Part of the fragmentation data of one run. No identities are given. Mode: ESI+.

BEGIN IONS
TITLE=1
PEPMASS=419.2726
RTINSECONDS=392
122.936 15
146.984 59
185.020 13
212.951 13
221.058 26
244.004 13
302.193 15
321.142 100
322.138 16
323.155 13
329.669 14
347.192 18
391.176 17
417.248 17
END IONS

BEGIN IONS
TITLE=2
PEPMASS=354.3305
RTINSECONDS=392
75.025 15
95.017 6
99.062 7
107.054 7
117.071 11
135.082 7
147.083 10
149.102 8
313.290 30
314.290 6
331.300 100
332.303 35
333.303 7
349.316 11
END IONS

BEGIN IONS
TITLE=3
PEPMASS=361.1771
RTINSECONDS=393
95.087 15
109.103 8
133.035 14
134.035 7
143.048 7
150.107 9
180.082 7
200.088 8
251.237 8
327.286 10
341.257 10
347.241 12
359.259 9
361.179 100
END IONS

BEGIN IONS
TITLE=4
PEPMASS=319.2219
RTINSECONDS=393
81.072 2
110.070 2
155.086 2
266.031 3
274.097 1
317.143 2
317.217 2
319.223 100
END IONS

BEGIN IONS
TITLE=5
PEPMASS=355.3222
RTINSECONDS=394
75.026 16
77.007 14
117.072 18
129.068 7
131.088 10
157.102 8
161.099 7
313.291 36
331.302 100
332.306 34
333.306 6
349.310 11
353.287 11
355.318 25
END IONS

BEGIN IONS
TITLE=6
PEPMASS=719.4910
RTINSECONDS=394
87.045 10
99.083 9
146.983 10
177.090 14
210.992 10
351.234 10
407.185 9
458.664 12
581.379 17
603.360 10
604.435 10
691.653 13
717.562 12
719.492 100
END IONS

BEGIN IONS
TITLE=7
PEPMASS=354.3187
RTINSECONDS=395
77.006 13
95.014 10
99.061 5
117.075 11
131.090 8
148.089 5
161.098 5
295.286 8
313.293 18
331.302 100
332.306 22
333.300 5
349.312 9
354.318 72
END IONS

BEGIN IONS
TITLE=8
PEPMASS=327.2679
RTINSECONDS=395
77.007 27
78.004 8
95.016 29
121.030 8
123.108 6
131.090 9
159.096 8
173.122 8
216.179 7
224.247 10
306.068 9
307.249 9
310.312 17
327.272 100
END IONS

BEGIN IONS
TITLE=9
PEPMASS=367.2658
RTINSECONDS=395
83.085 8
126.053 8
146.102 7
165.092 7
199.167 8
220.890 8
265.224 11
287.170 11
297.186 10
301.119 7
346.723 8
351.281 10
365.161 7
367.263 100
END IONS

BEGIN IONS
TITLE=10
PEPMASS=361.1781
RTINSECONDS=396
95.016 5
97.067 7
107.966 7
119.013 6
133.029 14
169.196 6
211.206 7
251.217 5
272.089 6
319.343 6
327.271 20
341.254 10
359.145 6
361.173 100
END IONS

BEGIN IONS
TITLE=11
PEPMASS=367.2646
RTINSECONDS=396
77.008 5
105.073 7
117.094 6
129.073 6
151.149 5
153.070 5
153.091 8
167.031 6
175.130 5
190.214 8
311.025 7
321.147 5
322.193 5
367.265 100
END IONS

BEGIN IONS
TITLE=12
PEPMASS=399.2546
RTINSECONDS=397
101.098 40
165.095 7
199.071 50
246.927 10
299.164 100
300.160 17
331.231 8
366.981 7
368.004 8
378.014 7
379.312 9
393.319 7
397.320 12
399.256 57
END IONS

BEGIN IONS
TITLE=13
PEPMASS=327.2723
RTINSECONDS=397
77.004 20
83.087 10
95.015 15
114.094 5
122.011 5
133.105 6
162.139 5
187.115 7
249.249 5
284.290 6
309.201 7
310.312 16
325.259 11
327.272 100
END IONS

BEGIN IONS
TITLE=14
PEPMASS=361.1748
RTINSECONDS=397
95.014 7
115.053 6
123.012 6
131.053 7
133.030 13
155.021 7
163.145 7
179.180 6
241.125 6
327.262 25
341.251 12
345.255 7
359.238 9
361.175 100
END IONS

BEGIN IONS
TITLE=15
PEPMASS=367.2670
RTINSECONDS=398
171.095 7
177.037 9
216.986 5
220.216 8
293.292 4
329.202 4
357.865 6
365.143 6
365.174 4
365.240 6
367.262 100
END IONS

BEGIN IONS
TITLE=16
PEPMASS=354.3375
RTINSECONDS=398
75.027 5
77.006 14
93.036 8
95.017 11
111.118 5
131.089 5
229.213 5
238.074 6
303.288 5
313.290 17
314.291 9
331.304 100
332.307 27
349.310 17
END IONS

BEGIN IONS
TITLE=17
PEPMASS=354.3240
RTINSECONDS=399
75.026 9
77.005 14
93.036 6
95.017 10
99.118 5
117.073 15
129.070 6
131.089 11
313.290 16
331.302 100
332.307 25
333.305 7
349.310 11
354.319 58
END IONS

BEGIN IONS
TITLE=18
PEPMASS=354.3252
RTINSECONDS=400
75.027 5
77.006 11
93.035 6
95.015 8
117.074 8
131.087 5
132.090 5
135.083 4
147.086 5
161.097 7
313.289 28
331.303 100
332.304 15
349.314 12
END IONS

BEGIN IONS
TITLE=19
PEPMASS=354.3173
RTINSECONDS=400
75.026 9
77.006 10
95.013 10
117.074 7
127.094 6
131.089 15
135.082 6
147.084 6
295.282 8
313.293 26
331.301 100
332.303 16
349.310 19
354.319 75
END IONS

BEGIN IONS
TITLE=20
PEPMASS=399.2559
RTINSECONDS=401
101.092 8
109.104 10
133.969 10
143.015 22
144.023 12
145.044 8
199.074 67
211.862 9
299.164 94
300.165 27
379.311 12
397.242 16
397.316 14
399.251 100
END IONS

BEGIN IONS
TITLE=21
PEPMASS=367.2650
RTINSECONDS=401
79.014 4
99.079 7
174.900 4
265.016 8
301.023 4
324.342 5
331.299 4
333.085 4
365.241 11
367.263 100
END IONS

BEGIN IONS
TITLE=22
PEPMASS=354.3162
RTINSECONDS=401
75.026 11
77.004 9
95.015 18
117.075 16
131.088 9
147.080 9
149.098 6
161.104 6
313.293 28
331.301 100
332.304 25
349.315 18
350.315 7
354.318 57
END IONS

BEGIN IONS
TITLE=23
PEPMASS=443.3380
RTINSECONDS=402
95.086 58
163.141 60
165.089 79
190.972 93
191.108 56
205.113 53
263.127 81
293.197 70
321.267 56
380.213 65
398.898 100
432.802 72
441.074 74
441.163 60
END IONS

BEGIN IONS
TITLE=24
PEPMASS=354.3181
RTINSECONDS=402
75.027 5
77.006 11
79.020 5
95.016 6
117.072 7
131.090 11
145.107 5
147.082 9
313.291 23
331.301 100
332.305 20
333.313 6
349.311 8
354.318 46
END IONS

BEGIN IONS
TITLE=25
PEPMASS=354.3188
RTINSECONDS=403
95.016 19
103.056 5
117.077 7
131.088 14
147.080 6
167.194 6
256.282 4
295.284 6
313.290 11
314.297 9
331.302 100
332.302 21
349.314 8
354.318 50
END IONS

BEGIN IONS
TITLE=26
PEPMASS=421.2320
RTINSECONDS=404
133.089 4
146.982 6
157.001 4
164.992 3
179.144 4
180.899 4
203.970 4
221.056 7
239.141 4
321.141 15
321.235 5
385.248 4
401.164 4
421.236 100
END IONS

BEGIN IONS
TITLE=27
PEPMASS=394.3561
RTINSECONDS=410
89.060 16
92.977 9
119.083 8
133.084 9
147.043 7
195.122 71
196.118 12
324.264 7
353.266 9
360.283 8
372.002 11
377.326 100
378.335 23
379.314 20
END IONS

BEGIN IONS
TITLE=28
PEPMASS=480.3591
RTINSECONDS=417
86.103 5
133.084 7
142.968 5
143.103 5
186.911 7
223.073 6
225.045 15
283.172 14
297.077 13
307.208 5
421.243 7
438.955 5
465.377 22
480.366 100
END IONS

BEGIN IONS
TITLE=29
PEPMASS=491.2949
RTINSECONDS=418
81.068 6
166.112 7
217.201 6
230.165 6
245.904 8
314.366 7
342.188 6
363.193 9
471.331 9
475.311 11
480.166 12
488.377 19
489.372 13
491.299 100
END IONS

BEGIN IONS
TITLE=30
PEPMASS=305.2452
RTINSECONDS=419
113.059 10
123.115 9
142.947 6
183.215 6
253.252 8
286.889 5
303.135 7
303.312 14
305.243 100
END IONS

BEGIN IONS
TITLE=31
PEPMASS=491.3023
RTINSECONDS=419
87.045 7
109.101 6
121.103 7
217.953 6
223.090 8
251.054 10
252.053 7
273.266 8
343.230 7
375.183 7
433.305 9
435.259 7
488.364 8
491.297 100
END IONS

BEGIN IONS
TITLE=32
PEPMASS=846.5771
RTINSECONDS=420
149.133 10
297.172 13
359.291 13
368.286 15
416.189 10
422.235 10
431.255 10
432.222 13
473.793 11
499.402 12
531.249 9
755.468 9
807.994 12
846.582 100
END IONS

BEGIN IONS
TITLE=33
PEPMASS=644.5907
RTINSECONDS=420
137.007 44
153.003 17
171.015 100
172.012 8
233.194 10
247.167 10
265.090 9
391.309 39
392.312 17
407.304 15
412.216 12
640.435 8
642.462 9
644.586 72
END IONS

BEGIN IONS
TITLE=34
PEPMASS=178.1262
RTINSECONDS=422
119.049 30
178.122 100
END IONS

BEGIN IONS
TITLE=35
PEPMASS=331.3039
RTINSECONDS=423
77.005 50
106.085 58
117.074 74
148.097 52
161.099 56
191.182 68
207.103 50
248.149 66
279.241 60
286.319 50
295.231 56
313.151 48
329.149 50
329.270 100
END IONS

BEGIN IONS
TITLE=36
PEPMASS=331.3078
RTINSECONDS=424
89.058 69
125.061 80
141.054 74
147.080 89
152.035 71
174.131 83
179.183 69
187.096 71
187.138 89
203.146 100
230.144 66
240.271 74
270.195 57
279.228 94
END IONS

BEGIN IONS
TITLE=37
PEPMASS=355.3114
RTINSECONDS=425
75.025 14
77.005 20
93.038 6
95.013 7
117.073 10
131.089 7
139.079 6
147.082 11
313.295 32
314.296 9
331.302 100
332.306 32
333.306 7
350.318 11
END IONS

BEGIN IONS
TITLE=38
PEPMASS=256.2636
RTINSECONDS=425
85.101 11
88.076 13
102.096 7
127.074 5
146.108 6
155.084 5
183.964 6
200.208 4
208.954 4
239.132 10
254.260 4
256.265 100
END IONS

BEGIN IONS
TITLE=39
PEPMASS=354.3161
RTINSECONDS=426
75.026 15
77.005 8
95.014 15
100.067 7
117.073 22
131.089 20
132.091 8
147.084 10
313.294 24
314.289 10
331.301 100
332.306 14
349.317 15
354.321 55
END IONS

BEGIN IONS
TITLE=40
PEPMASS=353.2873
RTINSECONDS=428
77.006 7
79.027 7
95.016 17
117.074 13
131.090 10
135.086 8
141.109 5
147.083 8
313.293 49
331.252 5
331.302 100
332.303 20
349.313 15
351.245 6
END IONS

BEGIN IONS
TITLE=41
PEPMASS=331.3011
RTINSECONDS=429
79.004 79
95.014 71
149.062 56
195.065 94
207.118 82
218.109 100
227.196 76
239.235 71
240.153 79
252.222 100
295.770 59
307.903 65
329.168 74
329.281 59
END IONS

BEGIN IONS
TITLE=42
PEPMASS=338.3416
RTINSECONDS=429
85.064 11
86.057 11
109.101 11
137.131 11
143.126 11
152.084 10
179.134 10
226.190 11
248.968 12
251.109 12
297.236 14
321.332 11
322.313 10
338.344 100
END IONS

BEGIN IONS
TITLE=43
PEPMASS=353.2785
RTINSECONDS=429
77.004 8
79.021 7
83.086 9
95.015 17
117.072 13
131.089 22
145.104 8
147.083 7
295.290 8
313.289 28
331.305 100
332.303 23
338.338 9
349.315 15
END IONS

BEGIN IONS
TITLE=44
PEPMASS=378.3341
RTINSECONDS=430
85.101 6
95.016 7
95.084 7
147.082 5
156.144 5
156.918 9
227.202 8
242.151 8
315.986 6
319.151 5
321.150 6
367.259 5
368.286 5
378.333 100
END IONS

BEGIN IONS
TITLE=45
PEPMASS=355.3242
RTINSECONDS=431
75.027 8
77.006 9
95.019 13
117.074 6
131.086 8
147.079 7
313.289 24
314.292 7
331.302 100
332.304 28
333.301 7
338.344 27
349.313 19
355.321 18
END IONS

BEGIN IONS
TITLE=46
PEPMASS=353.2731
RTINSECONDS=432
75.027 5
77.006 8
95.018 9
97.101 5
117.073 11
131.090 24
135.083 6
147.083 7
295.277 4
313.290 25
331.303 100
332.306 32
349.312 6
353.268 40
END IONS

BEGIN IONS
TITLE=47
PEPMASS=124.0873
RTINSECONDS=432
123.087 7
124.045 10
124.089 100
END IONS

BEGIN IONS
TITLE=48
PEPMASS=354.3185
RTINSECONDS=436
75.025 8
77.005 14
95.016 9
117.072 9
131.088 10
149.099 6
313.293 25
314.292 8
331.301 100
332.305 18
333.295 5
349.313 8
350.316 5
354.319 52
END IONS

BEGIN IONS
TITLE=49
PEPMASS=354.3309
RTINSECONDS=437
75.027 5
77.006 11
85.100 4
95.015 10
113.078 5
117.073 15
131.089 16
147.085 9
295.280 4
313.293 28
314.288 5
331.304 100
332.309 31
349.314 27
END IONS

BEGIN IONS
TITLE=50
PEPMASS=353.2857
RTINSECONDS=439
77.007 7
95.016 8
103.057 7
117.073 14
121.067 5
131.089 13
145.106 5
147.084 7
295.284 4
313.293 21
314.298 5
331.302 100
332.303 14
349.313 11
END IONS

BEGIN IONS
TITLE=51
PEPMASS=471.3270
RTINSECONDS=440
157.082 6
173.122 7
198.007 7
235.965 16
241.149 6
281.244 7
333.191 8
355.247 6
433.304 8
434.260 11
460.433 7
468.382 7
469.331 7
471.327 100
END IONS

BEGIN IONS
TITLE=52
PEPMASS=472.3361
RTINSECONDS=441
140.066 40
141.065 47
145.099 58
155.021 40
212.948 40
213.952 48
223.064 42
355.215 38
361.297 58
380.318 40
398.278 40
419.273 43
469.142 50
472.331 100
END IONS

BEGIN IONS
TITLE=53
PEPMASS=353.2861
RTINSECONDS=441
75.026 10
77.005 12
93.038 4
95.015 9
117.071 8
131.091 8
145.107 5
147.086 11
295.280 6
313.292 30
314.299 8
331.303 100
332.306 29
349.314 14
END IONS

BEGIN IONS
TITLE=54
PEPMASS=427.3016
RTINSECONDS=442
86.104 7
149.048 10
154.051 7
155.026 6
171.018 15
203.177 6
224.879 6
229.204 6
275.263 8
316.784 6
407.288 7
409.332 7
413.193 7
427.303 100
END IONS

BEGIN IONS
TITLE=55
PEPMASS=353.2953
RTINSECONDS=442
75.026 10
77.005 14
95.016 12
95.085 4
99.062 8
113.079 5
117.074 10
131.088 12
149.099 4
313.292 25
314.289 6
331.304 100
332.305 24
349.312 8
END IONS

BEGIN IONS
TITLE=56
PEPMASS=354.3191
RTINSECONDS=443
77.006 14
117.074 8
131.087 12
137.082 5
147.082 5
295.288 5
313.292 21
314.294 5
331.266 7
331.303 100
332.306 23
333.300 5
349.312 7
354.320 44
END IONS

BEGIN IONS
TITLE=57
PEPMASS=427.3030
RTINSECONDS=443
119.000 6
143.009 9
171.014 13
180.097 6
189.060 6
294.157 9
379.325 7
381.323 7
407.332 6
409.194 8
425.171 6
425.295 24
425.364 12
427.298 100
END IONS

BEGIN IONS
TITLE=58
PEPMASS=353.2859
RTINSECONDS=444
75.026 6
77.005 8
95.015 15
99.062 3
117.073 10
131.088 10
147.083 7
181.193 3
313.292 21
315.292 3
331.302 100
332.304 23
349.315 12
350.314 3
END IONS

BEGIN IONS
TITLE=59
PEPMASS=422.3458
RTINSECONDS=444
101.899 23
146.976 68
147.089 24
171.137 27
177.111 28
204.029 20
221.055 75
239.147 20
321.141 100
329.164 21
377.337 40
403.750 20
406.312 29
422.350 61
END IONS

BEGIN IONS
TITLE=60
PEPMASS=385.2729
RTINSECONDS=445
143.016 100
144.021 10
157.030 15
163.831 11
199.075 10
215.130 11
337.122 10
351.789 13
360.302 40
361.798 11
362.805 18
371.808 10
383.278 88
385.272 87
END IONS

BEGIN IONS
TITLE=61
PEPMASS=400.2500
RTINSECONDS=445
83.083 9
101.095 10
133.973 12
143.011 11
199.072 95
239.134 10
243.102 16
251.875 8
284.188 10
299.163 100
300.162 24
367.745 12
368.268 10
400.250 27
END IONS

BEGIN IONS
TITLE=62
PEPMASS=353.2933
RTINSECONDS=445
75.027 5
77.005 5
96.014 4
117.073 10
121.069 5
131.088 13
149.097 4
313.294 22
314.292 3
315.299 3
331.302 100
332.307 8
349.316 5
350.313 4
END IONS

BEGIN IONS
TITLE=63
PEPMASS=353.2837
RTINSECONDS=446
75.027 6
77.004 10
79.022 6
95.015 11
113.028 4
117.073 10
129.072 5
131.090 8
147.081 11
285.265 4
313.292 39
331.302 100
332.307 27
349.312 15
END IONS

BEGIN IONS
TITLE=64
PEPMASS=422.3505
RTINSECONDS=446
141.087 11
146.982 100
195.125 24
203.045 34
221.056 25
223.121 17
227.203 12
239.151 12
321.146 99
322.136 15
323.149 14
368.783 13
375.323 13
420.342 13
END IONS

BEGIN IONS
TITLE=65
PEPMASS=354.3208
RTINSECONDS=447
75.025 6
77.005 11
93.037 6
95.016 6
117.073 13
131.089 19
313.289 42
314.300 5
329.277 5
331.300 100
332.306 24
349.314 14
350.308 6
354.320 42
END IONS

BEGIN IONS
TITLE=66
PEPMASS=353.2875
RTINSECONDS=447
77.005 12
93.037 7
95.016 13
97.101 4
117.074 14
131.090 6
147.082 4
313.291 25
314.294 7
331.301 100
332.304 19
333.305 5
349.313 7
350.310 5
END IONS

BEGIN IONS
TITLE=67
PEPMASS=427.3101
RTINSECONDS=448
95.084 6
115.069 9
143.011 6
181.085 9
190.071 7
241.154 8
289.020 8
309.135 9
368.284 8
407.294 9
425.218 7
425.315 19
425.337 16
427.305 100
END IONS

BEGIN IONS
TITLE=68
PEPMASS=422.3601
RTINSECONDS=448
87.049 25
101.065 24
146.983 52
177.007 20
177.060 20
195.123 100
213.893 27
221.054 21
223.116 21
232.942 28
321.145 50
363.207 20
378.339 20
382.232 22
END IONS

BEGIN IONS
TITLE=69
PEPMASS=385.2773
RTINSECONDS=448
143.013 43
144.018 12
149.132 9
157.028 13
185.060 11
227.098 12
339.346 11
352.797 12
354.993 9
360.306 8
383.239 10
383.278 90
383.324 9
385.274 100
END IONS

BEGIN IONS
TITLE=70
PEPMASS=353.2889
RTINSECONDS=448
75.027 16
77.006 14
93.035 8
95.014 11
117.074 14
131.089 20
147.081 6
149.101 5
295.278 6
313.294 29
331.302 100
332.308 14
349.315 10
350.314 6
END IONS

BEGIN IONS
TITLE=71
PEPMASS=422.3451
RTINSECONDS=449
84.047 20
113.133 24
123.086 27
135.099 18
146.985 14
155.120 18
177.029 20
195.123 29
205.044 17
221.056 23
285.183 18
321.108 18
321.141 100
399.850 19
END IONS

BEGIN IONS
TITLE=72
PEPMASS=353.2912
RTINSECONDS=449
75.028 10
77.005 6
85.048 6
93.038 5
95.016 14
99.063 7
117.073 22
131.089 22
135.085 9
147.082 11
313.291 20
331.304 100
332.303 23
349.314 23
END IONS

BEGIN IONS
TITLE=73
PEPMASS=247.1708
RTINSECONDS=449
124.086 100
125.085 11
159.046 5
165.111 5
189.128 6
203.138 4
206.101 4
206.150 5
209.956 4
212.144 12
213.137 6
213.160 8
221.151 14
242.953 6
END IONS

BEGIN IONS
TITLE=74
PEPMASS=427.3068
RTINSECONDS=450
89.061 8
102.127 9
107.086 7
171.013 10
225.093 8
249.132 7
253.117 10
297.111 9
312.879 9
362.189 7
385.290 10
425.216 10
425.353 10
427.304 100
END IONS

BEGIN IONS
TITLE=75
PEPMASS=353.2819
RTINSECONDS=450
77.006 6
93.038 4
95.016 7
99.066 4
117.072 8
131.089 5
147.086 6
251.276 4
295.279 4
313.293 18
331.303 100
332.304 16
349.313 7
353.281 13
END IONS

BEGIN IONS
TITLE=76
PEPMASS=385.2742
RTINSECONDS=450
114.008 9
121.104 9
132.992 11
143.012 78
183.044 9
225.927 9
240.013 14
269.130 12
287.154 12
311.288 9
360.809 9
383.279 81
383.330 12
385.271 100
END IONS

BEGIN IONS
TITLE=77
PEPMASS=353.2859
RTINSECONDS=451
75.026 25
77.005 7
93.037 9
95.016 8
117.074 16
131.087 18
143.088 7
147.084 9
313.289 34
314.293 7
331.301 100
332.304 19
349.314 9
353.281 21
END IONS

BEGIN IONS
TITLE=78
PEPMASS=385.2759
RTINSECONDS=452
91.055 10
114.015 11
132.994 13
139.117 8
143.015 64
186.070 9
218.019 9
306.134 8
338.340 11
351.023 10
378.834 10
382.441 10
383.277 100
383.352 10
END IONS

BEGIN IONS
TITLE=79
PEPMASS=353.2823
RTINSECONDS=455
75.026 7
77.006 9
95.015 19
113.078 4
117.074 14
131.090 13
147.084 5
149.100 8
313.293 41
314.303 7
331.302 100
332.305 27
349.316 11
353.285 17
END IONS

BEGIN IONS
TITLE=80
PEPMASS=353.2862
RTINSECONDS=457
75.026 6
76.029 5
95.016 10
117.073 23
121.066 5
131.084 6
147.082 9
167.118 5
313.291 17
314.299 5
331.303 100
332.302 13
349.319 8
353.281 22
END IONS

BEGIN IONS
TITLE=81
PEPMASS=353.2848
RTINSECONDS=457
75.025 9
77.006 13
93.037 8
107.052 4
113.079 9
117.073 12
131.090 6
135.083 7
147.082 4
313.293 29
314.292 13
331.303 100
332.306 20
349.316 20
END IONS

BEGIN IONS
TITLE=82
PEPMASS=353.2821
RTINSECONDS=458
75.026 6
77.006 7
95.014 10
107.053 6
117.072 14
131.086 20
147.084 11
313.293 39
314.291 7
331.303 100
332.305 22
333.305 7
349.311 10
353.283 31
END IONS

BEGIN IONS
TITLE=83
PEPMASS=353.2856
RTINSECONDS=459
75.025 7
77.002 4
79.021 7
93.035 3
95.015 9
117.071 8
131.090 9
147.083 9
313.292 22
314.294 6
331.302 100
332.303 17
349.311 15
353.281 22
END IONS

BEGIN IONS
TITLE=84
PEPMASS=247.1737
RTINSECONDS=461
124.087 100
124.132 4
148.081 3
165.113 13
185.116 3
200.129 5
203.145 5
206.121 3
206.140 3
212.146 3
221.149 11
228.239 4
230.155 3
233.137 5
END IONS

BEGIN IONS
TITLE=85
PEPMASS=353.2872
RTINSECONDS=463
77.006 15
95.017 6
97.101 5
117.071 17
121.067 8
131.088 9
147.085 11
149.099 7
165.092 5
313.291 25
331.302 100
332.307 8
349.314 17
353.283 39
END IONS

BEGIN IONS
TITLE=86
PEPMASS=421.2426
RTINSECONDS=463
125.133 15
141.087 15
146.979 43
195.125 13
205.106 15
221.054 14
223.112 15
239.150 29
303.156 16
321.142 100
342.808 18
377.350 19
400.193 15
402.288 19
END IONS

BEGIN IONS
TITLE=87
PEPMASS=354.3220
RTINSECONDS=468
75.026 11
77.006 9
117.075 6
131.088 11
147.082 9
149.099 7
295.282 7
313.292 29
314.299 6
331.303 100
332.303 26
349.312 14
350.313 6
354.318 51
END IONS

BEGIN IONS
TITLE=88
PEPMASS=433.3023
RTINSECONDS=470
135.031 13
164.984 20
179.001 28
180.981 18
194.999 14
197.012 36
198.991 12
213.009 35
214.007 13
215.990 14
229.002 27
247.009 23
281.111 12
433.299 100
END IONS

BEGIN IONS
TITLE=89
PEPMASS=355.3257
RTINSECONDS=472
75.027 5
77.006 7
79.023 6
95.015 15
117.076 4
131.087 10
313.293 23
314.293 8
331.303 100
332.307 24
333.298 8
349.313 9
353.278 5
355.324 11
END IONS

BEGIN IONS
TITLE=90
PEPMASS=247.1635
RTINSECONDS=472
124.087 100
165.089 3
165.116 4
166.114 4
177.032 2
188.126 2
189.112 2
203.152 4
206.143 4
212.144 10
212.821 3
213.140 2
221.152 6
247.167 11
END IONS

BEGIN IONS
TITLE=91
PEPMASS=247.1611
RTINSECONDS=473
107.059 3
124.087 100
125.088 10
165.116 6
169.084 3
170.107 4
175.111 3
189.113 3
193.120 4
203.139 7
206.135 7
212.148 10
221.150 15
222.147 3
END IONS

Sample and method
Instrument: maXis
Study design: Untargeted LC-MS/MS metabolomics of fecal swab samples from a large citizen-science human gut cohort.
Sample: run type: blank
Study: AmericanGut3K dataset
